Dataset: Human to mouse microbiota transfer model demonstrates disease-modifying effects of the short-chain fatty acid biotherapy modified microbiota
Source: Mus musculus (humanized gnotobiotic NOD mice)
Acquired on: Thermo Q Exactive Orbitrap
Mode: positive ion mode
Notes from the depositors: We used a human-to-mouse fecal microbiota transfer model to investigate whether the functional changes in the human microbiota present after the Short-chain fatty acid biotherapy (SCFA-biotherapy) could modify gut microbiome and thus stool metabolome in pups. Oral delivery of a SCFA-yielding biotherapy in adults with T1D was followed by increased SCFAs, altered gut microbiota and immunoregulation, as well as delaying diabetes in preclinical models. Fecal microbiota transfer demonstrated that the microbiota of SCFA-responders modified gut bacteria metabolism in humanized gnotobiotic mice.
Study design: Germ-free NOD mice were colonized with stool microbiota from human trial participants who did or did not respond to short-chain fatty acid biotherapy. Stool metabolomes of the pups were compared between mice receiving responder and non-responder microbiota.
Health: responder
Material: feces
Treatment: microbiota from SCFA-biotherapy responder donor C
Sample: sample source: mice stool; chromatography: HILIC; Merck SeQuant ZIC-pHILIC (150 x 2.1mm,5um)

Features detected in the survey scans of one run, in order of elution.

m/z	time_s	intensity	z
416.2024	1073	2.0e6	-
379.1830	1073	1.4e6	1
228.6144	1074	2.2e6	-
457.2244	1074	1.4e6	-
633.2733	1074	1.0e6	-
233.1251	1074	1.4e6	-
148.1128	1075	2.4e6	-
148.1571	1075	1.5e6	-
295.2018	1075	1.1e6	-
290.1464	1076	2.7e6	-
348.1923	1077	2.8e6	-
388.1095	1077	2.6e6	-
249.1451	1077	1.8e6	-
475.3260	1077	1.1e6	-
295.1502	1078	1.0e6	-
351.1766	1079	2.6e6	-
482.2180	1079	1.2e6	-
294.1817	1081	4.7e6	-
200.1288	1081	1.3e6	-
481.2147	1082	5.3e6	-
188.1763	1083	4.6e6	-
264.0718	1083	2.4e6	-
302.1352	1083	1.4e6	-
207.1498	1083	1.0e6	-
254.1503	1085	3.4e6	1
149.1310	1085	2.9e6	-
324.6793	1085	2.4e6	-
147.1130	1085	2.1e6	-
164.0920	1086	1.8e6	-
148.1783	1086	1.6e6	-
148.0836	1086	1.5e6	-
242.1868	1086	1.4e6	-
104.0708	1086	1.2e6	-
148.1238	1087	4.9e6	-
148.1459	1087	4.8e6	-
304.1627	1087	1.2e6	-
310.0755	1087	1.1e6	-
148.0861	1088	1.6e6	-
189.1604	1088	1.0e6	-
220.1549	1088	4.3e6	-
